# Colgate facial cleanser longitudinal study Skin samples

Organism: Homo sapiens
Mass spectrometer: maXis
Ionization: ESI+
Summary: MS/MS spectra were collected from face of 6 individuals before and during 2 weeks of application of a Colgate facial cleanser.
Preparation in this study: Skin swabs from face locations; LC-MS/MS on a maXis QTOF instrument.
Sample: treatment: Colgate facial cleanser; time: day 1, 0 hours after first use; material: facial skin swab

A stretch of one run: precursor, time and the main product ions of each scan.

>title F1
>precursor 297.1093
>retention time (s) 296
113.095,13 | 141.120,14 | 151.148,9 | 165.121,11 | 167.092,8 | 184.099,9 | 195.099,11 | 219.103,8
233.217,12 | 239.231,15 | 257.242,8 | 259.207,12 | 277.174,9 | 278.214,9 | 279.192,25 | 279.226,9
295.218,12 | 297.105,100
END

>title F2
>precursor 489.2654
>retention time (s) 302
95.084,18 | 155.138,11 | 168.113,11 | 175.107,10 | 177.166,11 | 187.104,9 | 197.070,9 | 213.165,9
247.172,9 | 282.115,12 | 299.184,10 | 305.162,9 | 357.259,11 | 363.163,22 | 371.258,13 | 453.343,10
473.281,26 | 489.268,100
END

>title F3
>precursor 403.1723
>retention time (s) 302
135.117,10 | 163.074,6 | 172.123,10 | 183.107,9 | 206.150,7 | 325.203,7 | 329.154,5 | 331.198,7
333.137,6 | 337.135,9 | 349.212,6 | 351.146,19 | 361.374,5 | 379.171,6 | 380.184,6 | 401.198,10
401.291,7 | 403.167,100
END

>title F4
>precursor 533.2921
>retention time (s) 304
83.083,49 | 133.090,57 | 138.105,54 | 165.133,52 | 181.132,63 | 185.077,72 | 193.090,54 | 225.010,57
237.225,100 | 277.179,51 | 292.245,90 | 293.198,57 | 321.163,58 | 383.246,50 | 394.209,54 | 443.317,54
515.292,64 | 531.369,84
END

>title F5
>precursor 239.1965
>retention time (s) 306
99.041,11 | 105.028,14 | 123.112,12 | 147.109,12 | 193.126,12 | 203.173,16 | 220.174,12 | 239.196,100
END

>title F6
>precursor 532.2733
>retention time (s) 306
87.042,62 | 99.043,51 | 115.055,49 | 121.102,56 | 151.049,47 | 163.039,51 | 177.058,56 | 189.164,46
206.998,54 | 225.016,55 | 239.204,100 | 247.134,48 | 295.139,56 | 307.184,46 | 315.127,51 | 335.266,47
515.295,54 | 530.291,51
END

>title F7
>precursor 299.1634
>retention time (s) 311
95.081,32 | 101.062,19 | 104.965,21 | 123.113,21 | 125.057,32 | 137.136,25 | 143.107,21 | 189.121,23
189.166,31 | 217.035,16 | 239.234,22 | 244.028,15 | 254.248,54 | 263.124,16 | 280.238,28 | 293.201,20
297.238,40 | 299.168,100
END

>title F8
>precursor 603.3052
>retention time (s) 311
89.059,14 | 177.087,12 | 177.106,26 | 206.997,33 | 225.006,100 | 229.216,60 | 273.239,37 | 294.281,14
313.059,26 | 339.069,21 | 357.087,51 | 375.088,14 | 379.304,29 | 423.330,39 | 424.328,23 | 463.150,58
601.372,19 | 603.305,76
END

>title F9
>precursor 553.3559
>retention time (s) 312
83.083,13 | 85.105,9 | 97.100,100 | 105.071,10 | 111.114,66 | 114.132,9 | 125.131,34 | 139.146,18
163.072,9 | 166.130,11 | 183.103,9 | 193.085,11 | 195.215,19 | 198.123,11 | 207.106,34 | 221.128,10
243.134,9 | 307.206,9
END

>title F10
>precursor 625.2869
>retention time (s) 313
191.953,7 | 269.940,6 | 274.938,6 | 287.950,6 | 311.961,8 | 331.960,7 | 332.963,7 | 333.952,9
445.300,6 | 445.330,5 | 477.981,7 | 527.331,14 | 539.996,9 | 540.037,7 | 558.013,12 | 622.028,100
623.026,34 | 625.293,25
END

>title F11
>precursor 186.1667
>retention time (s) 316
107.072,15 | 114.091,25 | 115.098,13 | 125.096,12 | 126.087,17 | 128.104,100 | 139.076,14 | 142.122,70
153.086,16 | 154.118,29 | 156.140,35 | 157.125,13 | 161.117,14 | 163.115,15 | 168.141,22 | 170.056,12
170.157,14 | 186.165,66
END

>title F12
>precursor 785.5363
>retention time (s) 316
107.053,3 | 178.125,3 | 207.140,4 | 268.264,100 | 269.267,24 | 270.266,4 | 371.326,100 | 372.333,12
381.165,3 | 783.344,4
END

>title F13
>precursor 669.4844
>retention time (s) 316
83.042,3 | 126.059,4 | 159.114,3 | 214.128,3 | 268.260,11 | 290.238,4 | 291.252,4 | 371.323,4
393.309,100 | 394.312,19 | 489.342,21 | 490.358,7 | 571.349,13 | 572.357,4 | 589.349,4 | 590.347,5
END

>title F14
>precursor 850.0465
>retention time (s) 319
143.102,4 | 175.983,6 | 228.930,4 | 317.935,5 | 319.931,5 | 348.973,4 | 419.975,4 | 431.951,4
451.949,4 | 476.083,4 | 543.954,9 | 563.952,13 | 575.365,5 | 655.960,4 | 675.965,14 | 807.997,100
808.989,16 | 850.052,33
END

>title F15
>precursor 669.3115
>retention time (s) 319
99.038,19 | 209.144,21 | 283.221,21 | 327.193,25 | 327.249,37 | 345.201,100 | 346.220,18 | 347.206,20
363.173,20 | 363.208,20 | 451.217,18 | 489.343,29 | 490.340,28 | 571.331,23 | 572.324,19 | 589.341,27
591.334,27 | 669.303,36
END

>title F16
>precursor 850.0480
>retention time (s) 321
155.985,4 | 228.908,5 | 236.960,4 | 245.941,7 | 299.161,6 | 299.925,5 | 327.223,4 | 411.945,4
431.936,4 | 451.951,4 | 533.003,4 | 563.982,4 | 635.957,6 | 675.996,11 | 695.977,4 | 808.000,100
808.996,20 | 850.036,39
END

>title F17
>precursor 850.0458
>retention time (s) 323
165.099,5 | 227.926,3 | 293.165,3 | 299.169,4 | 319.940,3 | 409.947,4 | 469.960,3 | 471.959,4
523.961,6 | 543.969,5 | 563.960,5 | 635.962,4 | 655.970,4 | 675.982,16 | 695.989,3 | 808.002,100
809.001,10 | 850.050,28
END

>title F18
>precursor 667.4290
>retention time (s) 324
137.060,6 | 215.135,5 | 217.179,6 | 271.158,6 | 299.231,6 | 327.191,33 | 328.190,7 | 329.188,7
345.205,100 | 346.209,5 | 347.146,6 | 347.221,6 | 367.202,6 | 369.162,6 | 375.126,6 | 393.318,8
607.363,5 | 665.373,6
END

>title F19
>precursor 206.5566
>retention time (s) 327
104.959,10 | 105.030,100 | 106.040,20 | 109.060,12 | 111.043,14 | 125.133,10 | 150.985,31 | 151.983,13
160.987,9 | 178.999,17 | 187.002,15 | 197.014,52
END

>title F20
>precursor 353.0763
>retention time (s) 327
109.065,44 | 123.114,41 | 137.092,43 | 154.078,44 | 163.139,36 | 239.023,32 | 264.229,39 | 277.200,24
289.183,50 | 293.211,31 | 303.147,27 | 314.219,32 | 319.220,25 | 335.218,66 | 336.146,23 | 351.179,85
351.210,100 | 351.254,46
END

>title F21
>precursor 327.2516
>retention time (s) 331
139.075,5 | 222.139,5 | 226.215,14 | 230.188,7 | 235.129,8 | 251.166,9 | 267.154,5 | 276.211,6
285.289,6 | 286.288,6 | 291.189,6 | 308.295,11 | 309.295,12 | 310.202,7 | 311.210,6 | 320.921,5
325.230,10 | 327.247,100
END

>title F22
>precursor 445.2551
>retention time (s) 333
99.044,19 | 109.065,18 | 129.070,19 | 139.116,24 | 195.121,17 | 211.141,22 | 225.004,18 | 248.197,17
305.273,100 | 306.273,76 | 307.256,21 | 349.289,28 | 350.266,18 | 357.161,17 | 380.183,31 | 392.168,20
427.327,21 | 443.243,19
END

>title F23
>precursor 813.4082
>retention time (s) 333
251.167,3 | 327.252,50 | 328.245,4 | 349.232,4 | 359.193,5 | 407.212,6 | 409.206,5 | 429.190,100
430.193,28 | 431.200,12 | 584.362,3 | 670.377,3 | 733.452,28 | 734.469,7 | 811.399,5 | 811.505,4
END

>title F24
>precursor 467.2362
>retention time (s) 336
141.087,5 | 229.143,8 | 247.130,6 | 249.189,5 | 327.184,6 | 327.249,100 | 328.249,19 | 361.232,12
385.291,6 | 405.244,7 | 407.206,58 | 408.217,13 | 409.207,6 | 423.164,10 | 424.174,5 | 441.199,6
443.175,6 | 455.335,5
END

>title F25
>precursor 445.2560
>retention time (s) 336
107.081,7 | 151.095,9 | 155.081,8 | 177.108,5 | 177.136,5 | 191.106,5 | 195.129,17 | 239.061,7
253.176,5 | 269.102,5 | 305.267,100 | 306.264,23 | 349.296,86 | 350.296,13 | 350.325,6 | 366.309,9
373.300,7 | 399.293,6
END

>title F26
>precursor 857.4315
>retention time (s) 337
117.069,10 | 187.112,10 | 327.249,16 | 371.273,93 | 395.313,10 | 407.202,12 | 415.248,10 | 451.226,13
452.233,17 | 467.189,10 | 470.231,11 | 473.212,100 | 475.196,15 | 511.259,10 | 517.236,11 | 777.472,53
778.453,10 | 779.501,10
END

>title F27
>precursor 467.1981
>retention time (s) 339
95.046,7 | 111.079,5 | 133.087,5 | 151.113,5 | 229.141,7 | 233.068,5 | 273.174,8 | 299.175,5
317.197,12 | 335.213,5 | 361.220,13 | 362.230,5 | 387.244,36 | 388.251,11 | 405.249,14 | 449.290,4
465.272,5 | 467.196,100
END

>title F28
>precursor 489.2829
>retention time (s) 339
90.063,4 | 93.068,8 | 109.097,5 | 133.086,3 | 161.095,3 | 195.122,7 | 199.212,3 | 349.296,100
350.294,17 | 351.305,4 | 355.281,3 | 393.323,10 | 410.345,7 | 423.326,3 | 429.248,6 | 430.252,4
487.231,4 | 487.262,4
END

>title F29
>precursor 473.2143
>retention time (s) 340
133.085,6 | 177.108,4 | 239.146,20 | 240.149,3 | 243.231,4 | 287.259,3 | 319.130,3 | 353.266,5
393.321,100 | 394.324,23 | 473.213,85
END

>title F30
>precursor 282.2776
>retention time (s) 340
110.099,7 | 121.101,6 | 160.086,10 | 163.140,5 | 170.128,7 | 207.047,6 | 213.182,5 | 223.201,4
245.190,7 | 247.240,5 | 249.139,4 | 263.205,7 | 264.193,6 | 264.273,5 | 265.251,11 | 282.275,100
END

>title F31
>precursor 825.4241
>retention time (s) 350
87.044,1 | 199.202,1 | 287.253,2 | 296.289,3 | 297.299,1 | 399.362,4 | 400.359,3 | 705.473,8
706.472,3 | 707.457,1 | 723.492,2 | 724.477,6 | 725.497,5 | 726.489,1 | 745.532,11 | 746.533,6
747.526,2 | 825.420,100
END

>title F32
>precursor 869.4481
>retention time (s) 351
189.083,3 | 243.223,3 | 296.294,40 | 297.297,9 | 397.279,3 | 399.359,28 | 400.360,6 | 619.400,3
629.438,3 | 749.499,11 | 750.513,5 | 768.513,11 | 769.527,9 | 789.553,11 | 790.551,4 | 866.576,4
867.437,3 | 869.451,100
END

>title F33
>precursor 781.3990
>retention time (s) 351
262.122,18 | 277.147,23 | 283.036,28 | 296.298,27 | 317.207,22 | 336.186,42 | 339.158,21 | 363.225,28
385.284,19 | 399.360,51 | 400.363,22 | 421.226,19 | 679.461,28 | 695.006,22 | 701.509,62 | 703.518,19
779.513,26 | 781.409,100
END

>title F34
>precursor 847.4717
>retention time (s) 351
114.061,7 | 185.120,9 | 205.113,7 | 228.916,9 | 296.293,26 | 297.288,12 | 342.915,8 | 399.349,9
451.955,7 | 563.964,8 | 675.982,9 | 678.935,8 | 694.009,8 | 767.503,98 | 768.511,75 | 769.518,7
807.993,100 | 809.004,20
END

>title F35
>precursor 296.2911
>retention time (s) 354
119.077,5 | 119.093,5 | 135.080,7 | 141.082,7 | 149.125,6 | 167.140,5 | 179.132,5 | 193.160,5
225.106,7 | 235.195,6 | 249.231,5 | 251.165,4 | 255.204,5 | 255.230,5 | 257.242,10 | 277.202,6
279.236,5 | 296.292,100
END

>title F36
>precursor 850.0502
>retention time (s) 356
229.903,5 | 263.205,5 | 319.937,7 | 328.969,7 | 339.915,4 | 369.001,4 | 382.008,5 | 385.304,4
451.954,5 | 465.282,4 | 543.956,10 | 655.966,5 | 655.998,6 | 676.011,12 | 695.017,6 | 808.027,100
808.968,6 | 809.020,17
END

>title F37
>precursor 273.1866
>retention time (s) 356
151.108,9 | 183.072,7 | 191.173,6 | 207.205,7 | 245.195,8 | 251.227,10 | 254.216,6 | 257.180,9
271.229,7 | 273.183,100
END

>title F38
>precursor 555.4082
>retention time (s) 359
89.058,39 | 95.049,32 | 133.082,100 | 177.108,60 | 185.136,18 | 213.157,20 | 221.135,76 | 229.209,19
234.155,17 | 273.246,40 | 283.180,26 | 309.193,26 | 357.214,20 | 415.268,28 | 423.326,17 | 454.378,18
473.336,27 | 511.389,23
END

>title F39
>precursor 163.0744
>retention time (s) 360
105.033,48 | 105.070,4 | 163.073,100
END

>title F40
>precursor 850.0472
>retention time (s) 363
173.133,4 | 225.931,3 | 236.961,7 | 282.192,3 | 348.977,4 | 349.991,4 | 359.254,4 | 359.939,5
388.990,7 | 429.366,5 | 461.017,4 | 474.918,4 | 543.964,6 | 675.991,9 | 808.009,100 | 808.993,17
847.503,6 | 850.047,28
END

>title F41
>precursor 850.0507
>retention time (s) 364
227.926,13 | 245.935,21 | 251.127,6 | 318.948,7 | 319.937,17 | 320.914,6 | 339.935,6 | 388.988,15
431.947,8 | 473.389,6 | 543.960,6 | 563.971,14 | 655.981,7 | 675.972,12 | 695.995,8 | 807.998,100
809.008,23 | 850.048,42
END

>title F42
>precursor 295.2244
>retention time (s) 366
89.060,14 | 97.098,10 | 119.088,9 | 142.097,14 | 147.092,9 | 169.124,11 | 175.097,11 | 179.146,100
189.112,8 | 193.051,11 | 198.018,9 | 223.118,8 | 236.020,7 | 259.227,10 | 277.220,74 | 278.227,16
279.213,11 | 293.213,17
END

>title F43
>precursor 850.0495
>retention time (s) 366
133.083,5 | 216.949,5 | 221.134,5 | 225.097,5 | 227.931,12 | 234.966,6 | 236.950,5 | 248.921,7
255.232,5 | 283.186,5 | 289.171,5 | 523.953,5 | 675.993,16 | 752.377,5 | 808.006,100 | 809.020,11
831.506,5 | 850.054,53
END

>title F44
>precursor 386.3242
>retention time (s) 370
87.066,9 | 104.068,77 | 109.099,8 | 122.080,7 | 148.060,9 | 149.095,7 | 175.146,9 | 179.103,7
187.026,8 | 203.126,8 | 213.153,8 | 237.006,10 | 248.248,9 | 309.240,10 | 379.181,14 | 383.121,10
384.154,7 | 386.322,100
END

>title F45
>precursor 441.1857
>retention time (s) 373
97.101,21 | 110.100,20 | 124.079,21 | 125.078,17 | 133.082,29 | 163.073,43 | 177.087,20 | 265.160,36
299.031,22 | 359.130,20 | 373.117,23 | 377.147,26 | 379.183,26 | 395.170,45 | 413.164,100 | 418.163,50
421.378,23 | 439.324,23
END

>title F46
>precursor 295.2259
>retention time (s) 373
91.051,14 | 121.099,10 | 159.966,8 | 171.121,11 | 197.114,14 | 202.112,19 | 231.204,11 | 235.192,10
251.154,14 | 254.017,10 | 267.004,13 | 271.094,12 | 277.214,100 | 278.217,30 | 279.242,10 | 291.130,10
293.162,10 | 293.206,54
END

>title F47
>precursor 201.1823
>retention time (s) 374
117.092,23 | 158.953,18 | 159.132,14 | 167.012,16 | 197.164,11 | 201.185,100
END

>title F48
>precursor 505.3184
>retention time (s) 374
89.059,48 | 127.080,31 | 133.088,36 | 143.105,35 | 165.168,35 | 177.109,36 | 183.168,58 | 186.137,32
210.120,34 | 240.153,41 | 263.082,35 | 265.177,31 | 327.195,34 | 462.325,31 | 469.328,34 | 495.272,31
503.356,85 | 505.317,100
END

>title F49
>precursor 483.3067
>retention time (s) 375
89.058,53 | 133.087,44 | 155.181,25 | 177.114,85 | 199.089,25 | 199.122,24 | 333.245,29 | 343.084,33
359.135,31 | 375.122,51 | 378.149,24 | 394.160,25 | 395.156,83 | 413.164,71 | 418.172,100 | 436.181,52
437.192,28 | 441.185,28
END

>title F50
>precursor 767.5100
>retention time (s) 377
121.060,2 | 135.112,2 | 177.110,2 | 190.075,3 | 215.106,2 | 247.199,3 | 298.168,2 | 355.233,3
355.276,2 | 375.195,2 | 380.151,3 | 427.211,2 | 448.248,3 | 457.200,2 | 467.182,2 | 497.296,2
501.156,2 | 767.509,100
END

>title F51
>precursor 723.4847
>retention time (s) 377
89.062,2 | 101.074,2 | 117.092,2 | 121.967,2 | 133.087,3 | 233.065,2 | 276.155,3 | 285.129,2
294.128,2 | 355.215,2 | 378.227,2 | 379.281,3 | 525.281,2 | 720.434,2 | 720.549,2 | 721.394,4
721.526,2 | 723.486,100
END

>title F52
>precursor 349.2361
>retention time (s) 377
102.094,9 | 125.056,10 | 165.125,9 | 170.114,10 | 203.176,14 | 213.096,7 | 227.205,7 | 258.199,7
267.101,14 | 273.179,17 | 289.127,9 | 309.026,7 | 325.228,8 | 327.140,11 | 329.219,8 | 345.677,8
347.262,12 | 349.233,100
END

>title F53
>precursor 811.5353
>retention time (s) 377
133.051,11 | 197.133,6 | 227.140,5 | 237.145,8 | 247.205,7 | 251.036,10 | 291.231,6 | 293.157,7
311.219,7 | 322.155,6 | 345.122,8 | 356.281,7 | 395.243,8 | 399.312,7 | 450.309,6 | 778.501,7
809.486,19 | 811.540,100
END

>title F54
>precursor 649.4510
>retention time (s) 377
132.068,3 | 177.110,5 | 205.121,4 | 308.716,4 | 321.122,4 | 335.131,8 | 337.102,10 | 349.176,4
366.191,4 | 367.263,3 | 378.265,3 | 395.217,4 | 405.291,4 | 407.197,3 | 451.222,4 | 629.476,3
646.432,4 | 649.452,100
END

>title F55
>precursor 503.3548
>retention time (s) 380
133.091,1 | 171.122,2 | 177.112,2 | 187.137,1 | 193.120,1 | 236.145,7 | 244.044,1 | 249.045,1
318.215,1 | 319.136,3 | 385.247,1 | 443.286,2 | 483.154,1 | 500.394,5 | 501.236,1 | 501.300,24
501.395,7 | 503.352,100
END

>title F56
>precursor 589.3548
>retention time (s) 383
109.063,11 | 117.086,11 | 172.082,16 | 177.158,10 | 195.136,9 | 239.141,11 | 273.209,10 | 279.220,11
282.247,10 | 305.151,10 | 319.281,10 | 325.222,10 | 406.117,11 | 532.331,11 | 569.391,14 | 573.406,10
587.389,12 | 589.356,100
END

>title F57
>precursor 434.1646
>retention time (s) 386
135.117,27 | 167.010,27 | 207.085,21 | 209.091,27 | 215.067,20 | 218.052,25 | 231.074,20 | 235.113,19
295.230,19 | 329.196,28 | 331.189,100 | 333.197,31 | 373.219,34 | 393.178,21 | 411.148,41 | 429.171,41
430.179,28 | 432.272,19
END

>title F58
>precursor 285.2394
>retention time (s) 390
99.053,65 | 111.111,51 | 171.144,72 | 175.108,60 | 195.173,56 | 225.232,63 | 227.213,69 | 237.221,58
243.230,62 | 243.291,58 | 249.149,72 | 249.229,65 | 265.058,54 | 265.255,100 | 266.252,58 | 283.152,44
283.219,47 | 283.262,87
END

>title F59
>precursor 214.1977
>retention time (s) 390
97.097,79 | 109.097,45 | 128.104,74 | 131.100,44 | 139.108,48 | 156.139,60 | 170.948,100 | 172.961,69
182.153,53 | 191.958,52 | 198.178,60
END

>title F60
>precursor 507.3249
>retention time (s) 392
99.078,44 | 99.114,43 | 112.048,46 | 149.097,67 | 151.112,61 | 163.152,52 | 175.101,48 | 194.121,57
205.150,55 | 209.128,50 | 209.154,47 | 210.076,75 | 271.259,78 | 327.198,81 | 333.199,51 | 375.177,45
465.376,51 | 505.314,100
END

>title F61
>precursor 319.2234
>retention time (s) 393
121.062,7 | 150.069,6 | 183.176,5 | 185.127,6 | 211.199,7 | 226.218,4 | 229.217,5 | 275.202,6
283.015,6 | 283.162,4 | 285.116,7 | 285.235,5 | 286.240,5 | 297.134,4 | 300.270,5 | 303.250,15
317.187,7 | 319.221,100
END

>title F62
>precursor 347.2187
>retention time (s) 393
99.043,5 | 109.058,4 | 165.119,4 | 205.153,4 | 207.177,3 | 209.075,4 | 209.146,4 | 209.198,4
235.085,6 | 264.243,4 | 265.191,4 | 301.158,4 | 312.217,4 | 327.290,4 | 329.670,7 | 345.232,4
345.292,4 | 347.218,100
END

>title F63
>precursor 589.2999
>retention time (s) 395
177.106,2 | 181.084,1 | 221.139,1 | 239.091,1 | 298.117,1 | 299.130,3 | 327.205,1 | 359.178,1
375.243,1 | 469.353,5 | 507.315,3 | 508.312,1 | 509.349,2 | 509.406,6 | 510.415,1 | 587.310,1
587.377,2 | 589.299,100
END

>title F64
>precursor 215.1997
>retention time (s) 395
101.058,34 | 103.070,8 | 117.084,11 | 131.102,12 | 139.004,16 | 149.943,27 | 180.033,13 | 181.122,7
215.196,100
END

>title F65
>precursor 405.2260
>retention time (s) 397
239.153,4 | 261.216,4 | 325.269,100 | 326.272,25 | 403.284,3 | 405.223,12
END

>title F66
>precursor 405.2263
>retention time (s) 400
325.269,100 | 326.268,17 | 405.225,12
END

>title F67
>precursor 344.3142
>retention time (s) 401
82.943,1 | 88.075,4 | 106.084,43 | 109.097,2 | 163.072,7 | 164.065,1 | 183.059,1 | 240.232,6
251.189,1 | 278.206,1 | 283.261,6 | 284.270,2 | 302.219,2 | 326.269,2 | 326.299,3 | 327.335,2
342.265,2 | 344.312,100
END

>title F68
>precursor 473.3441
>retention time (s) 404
133.086,5 | 195.121,51 | 196.131,7 | 275.074,3 | 391.277,3 | 391.343,25 | 393.349,4 | 471.233,100
473.345,12
END

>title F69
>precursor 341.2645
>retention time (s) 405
85.100,6 | 97.101,7 | 177.109,4 | 201.015,4 | 219.058,6 | 240.229,18 | 275.196,8 | 283.147,7
283.257,5 | 284.204,5 | 293.228,5 | 295.237,6 | 296.220,4 | 321.193,6 | 322.246,4 | 322.267,5
339.239,6 | 341.262,100
END

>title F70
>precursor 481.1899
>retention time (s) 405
205.018,6 | 219.007,5 | 311.166,4 | 313.181,5 | 331.187,6 | 332.189,4 | 349.135,7 | 357.198,5
375.219,15 | 399.234,9 | 400.233,5 | 401.233,100 | 402.236,34 | 403.231,4 | 405.195,4 | 465.373,6
479.273,12 | 481.186,31
END

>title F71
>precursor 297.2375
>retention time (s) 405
87.041,43 | 93.068,33 | 95.085,27 | 101.051,26 | 115.074,54 | 136.119,29 | 147.119,40 | 179.140,55
181.118,38 | 181.154,32 | 182.088,43 | 232.985,24 | 233.236,39 | 239.170,41 | 263.198,39 | 278.221,32
281.248,100 | 295.191,27
END

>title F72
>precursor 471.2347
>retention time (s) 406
86.092,1 | 111.114,1 | 133.085,3 | 135.115,1 | 142.168,1 | 142.937,2 | 155.099,1 | 173.129,1
187.144,1 | 195.122,14 | 347.256,1 | 391.281,1 | 391.339,24 | 392.352,6 | 393.336,1 | 409.213,1
469.315,3 | 471.238,100
END

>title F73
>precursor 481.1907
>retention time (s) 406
133.085,5 | 149.026,4 | 205.015,6 | 219.203,5 | 313.187,6 | 332.199,5 | 375.219,23 | 376.219,6
399.248,6 | 400.113,4 | 400.240,9 | 401.233,100 | 402.236,21 | 403.236,5 | 442.259,7 | 465.374,12
479.275,8 | 481.189,52
END

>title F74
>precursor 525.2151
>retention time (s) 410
160.990,3 | 203.024,3 | 205.014,6 | 232.125,3 | 293.221,5 | 331.198,8 | 375.217,6 | 376.220,3
401.233,15 | 402.241,4 | 443.267,7 | 444.267,4 | 445.259,100 | 446.262,30 | 447.262,7 | 509.407,3
523.226,5 | 525.219,52
END
